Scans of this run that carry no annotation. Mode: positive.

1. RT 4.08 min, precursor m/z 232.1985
vs (over 50%)	209.1938
s (20 to 50%)	223.1900
m (5 to 20%)	101.9503,147.1156,150.0997,175.9606,190.9751,194.0069,194.1928,195.1848,209.1063,210.1826,223.2315,224.2008

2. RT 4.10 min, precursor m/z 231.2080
vs (over 50%)	209.1954,231.2088
m (5 to 20%)	110.0382,113.0311,114.9157,134.1110,147.1349,175.1142,183.1311,190.0412,210.1859,211.1922,218.1968,223.1887

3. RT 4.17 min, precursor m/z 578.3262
vs (over 50%)	244.1097
s (20 to 50%)	112.0263,155.0652,199.0554,245.1180
m (5 to 20%)	139.0698,142.0499,199.1074,215.1061,269.1176,269.1764,415.9186,423.4120,429.1852

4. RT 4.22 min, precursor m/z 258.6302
vs (over 50%)	111.0426,119.0855,127.0346,132.0769,136.1139,137.1287,143.1264,146.0772,149.1310,161.0376,167.1585,178.1534,219.0912,252.0227

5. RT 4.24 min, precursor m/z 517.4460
vs (over 50%)	346.2744
s (20 to 50%)	127.1233,129.1395,184.1816,334.2736,373.2874,443.3540
m (5 to 20%)	110.0973,212.1681,262.2321,263.2491,278.2159,372.2928,444.3712

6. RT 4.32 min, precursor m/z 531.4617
vs (over 50%)	141.1401
s (20 to 50%)	98.0959,115.1239,198.1936,334.2735,348.2844
m (5 to 20%)	62.9655,161.9431,199.2030,250.8489,292.9402,359.1072,372.2864,387.2984

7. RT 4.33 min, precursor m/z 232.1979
vs (over 50%)	209.1942,223.1939
m (5 to 20%)	117.9977,124.1219,140.1209,165.0117,194.1888,195.1842,196.1692,201.1796,214.1906,222.1833,224.2004,232.1998

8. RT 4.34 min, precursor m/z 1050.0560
vs (over 50%)	129.0530
m (5 to 20%)	130.0552,157.0769,263.1406,396.3001,423.1867,526.8962,551.2833,699.9525,742.8599,819.8627,943.9527,961.7867,1024.0005

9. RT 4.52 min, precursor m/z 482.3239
vs (over 50%)	482.3251
m (5 to 20%)	129.0568,304.1878,320.9699,363.2864,386.8681,423.3340
w (up to 5%)	139.0346,142.0546,263.0825,275.1583,291.2733,364.0265,408.2963

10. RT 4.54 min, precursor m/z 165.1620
vs (over 50%)	112.1116
s (20 to 50%)	107.0872,154.1574
m (5 to 20%)	95.0824,103.1252,107.0522,108.0515,112.0348,113.1167,121.1006,122.1081,128.9643,135.1549,140.1469

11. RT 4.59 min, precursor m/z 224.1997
vs (over 50%)	224.1984
m (5 to 20%)	107.0915,109.1007,110.9545,119.0398,119.0854,134.0119,142.9716,158.9707,162.0036,162.0569,165.0244,168.1066,202.1885

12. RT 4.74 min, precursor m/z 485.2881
vs (over 50%)	127.0368,412.2861,423.2808
s (20 to 50%)	203.0841,220.1351,229.9932,295.1445,404.7997,404.9559,419.2859,431.2847,445.9068,465.5510,483.2960

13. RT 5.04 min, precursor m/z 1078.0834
vs (over 50%)	157.0825
m (5 to 20%)	52.9548,158.0849,175.0327,226.9461,243.9404,468.9325,659.8073,812.8347,834.8954,885.3839,942.7731,971.0610,986.6147

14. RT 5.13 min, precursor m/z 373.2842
vs (over 50%)	373.2837
m (5 to 20%)	122.0970,167.0042,179.0018,204.1602,205.1681,219.9433,224.9358,225.1090,229.9209,248.9234,252.8765,258.9093,301.2032

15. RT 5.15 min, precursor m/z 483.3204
vs (over 50%)	483.3223
m (5 to 20%)	115.0887,140.1422,161.0149,176.1490,181.9426,212.9429,227.0631,232.1322,293.1787,313.1951,353.3078,363.4005,440.3520

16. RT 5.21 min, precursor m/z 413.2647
vs (over 50%)	127.0320,139.0340
s (20 to 50%)	289.1752,308.1303,314.1084,328.1628,351.6643
m (5 to 20%)	129.0345,177.0875,185.0340,215.0569,225.1153,232.9368,375.1569

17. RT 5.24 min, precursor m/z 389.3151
vs (over 50%)	346.2749
s (20 to 50%)	178.1586
m (5 to 20%)	149.0232,164.1421,192.1020,204.1734,276.2005,290.2125,328.2597,329.2649,347.2800,372.2907,387.3031,389.3169

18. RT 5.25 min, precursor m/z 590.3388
vs (over 50%)	184.0726
s (20 to 50%)	104.1057,173.0794,572.3248,590.3448
m (5 to 20%)	147.1207,258.1090,416.3614,442.1373,480.8156,512.3077,513.2045,548.7867,574.3754

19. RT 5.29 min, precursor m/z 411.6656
vs (over 50%)	381.6562
s (20 to 50%)	139.0336,192.9554,204.1889,243.1798,321.1666,341.2348,346.2771,360.9693,381.1631,382.1573,382.6597
m (5 to 20%)	342.2566,359.2557

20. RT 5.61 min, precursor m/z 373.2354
vs (over 50%)	268.2594
s (20 to 50%)	123.0797,269.2656
m (5 to 20%)	139.9819,205.0084,220.9360,239.8977,272.0869,272.2411,283.2020,305.0179,326.1786,334.1570,337.1639

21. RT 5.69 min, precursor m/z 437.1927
vs (over 50%)	437.1948
m (5 to 20%)	157.0596,164.1208,180.0739,184.0724,303.1303,323.1270,331.2087,351.1751,354.7308,356.9383,379.2497,381.3105,435.2925

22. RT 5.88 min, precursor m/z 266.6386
vs (over 50%)	184.0729
s (20 to 50%)	104.1081,112.9916,149.0270,192.9621,198.9721,210.9669,216.9843
m (5 to 20%)	102.0128,148.0370,150.0293,183.1179,194.1403,223.1100

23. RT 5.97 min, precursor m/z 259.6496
vs (over 50%)	112.9884,141.0367,162.9498,172.9564,184.0739,184.9864,208.0089,241.0029,255.0011,258.0413
s (20 to 50%)	104.1076,107.9648,165.9054,180.9561

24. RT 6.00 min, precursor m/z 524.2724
vs (over 50%)	168.0775
s (20 to 50%)	120.9643,240.1015,361.2706,467.2502,481.2313
m (5 to 20%)	93.0717,107.0870,149.1311,184.0745,185.0846,193.0798,203.1834,485.1486

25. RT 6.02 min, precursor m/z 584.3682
vs (over 50%)	104.1080,105.1101,184.0728,584.3694
s (20 to 50%)	69.0965,277.1895,365.2204,506.3328,519.2368
m (5 to 20%)	160.9961,246.0465,409.8533,418.9566,528.2776

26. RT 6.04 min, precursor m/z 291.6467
vs (over 50%)	184.0754,240.0976
s (20 to 50%)	97.9671,104.1073,144.9993,154.9397,157.0172,167.0454,181.0284,185.0729,210.9683,212.9430,228.9715,240.0336

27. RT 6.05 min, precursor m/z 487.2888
vs (over 50%)	487.2874
s (20 to 50%)	182.0550
m (5 to 20%)	93.0697,104.1065,135.0000,167.0326,168.0733,183.0586,183.1152,194.9953,329.2522,423.1298,431.2533,485.2990

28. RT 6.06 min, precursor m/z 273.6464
vs (over 50%)	104.1047,125.0011,184.0719,240.0967
s (20 to 50%)	112.9898,126.0024,131.0020,131.0221,162.9484,168.1865,180.9562,210.9579,213.9602,244.0333

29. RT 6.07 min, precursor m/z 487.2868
vs (over 50%)	313.2734,431.2534
s (20 to 50%)	104.1051,146.9828,155.0108,487.2863
m (5 to 20%)	95.0926,97.1001,109.1027,166.1640,277.1291,314.2767,348.2826,361.2822

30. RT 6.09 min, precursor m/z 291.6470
vs (over 50%)	104.1076,112.9898,184.0723
s (20 to 50%)	105.0695,180.9600,192.9566,210.9714,226.0136,228.9816,240.0989
m (5 to 20%)	124.9986,136.9298,163.0275,166.0605

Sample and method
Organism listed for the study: Scleractinia
Mass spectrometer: maXis
Preparation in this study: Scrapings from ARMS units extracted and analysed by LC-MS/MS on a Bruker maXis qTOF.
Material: ARMS unit scrapings
Method: maXis qTOF LC-MS
Setting: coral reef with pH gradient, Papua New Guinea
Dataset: Papua New Guinea pH gradient ARMS
MassIVE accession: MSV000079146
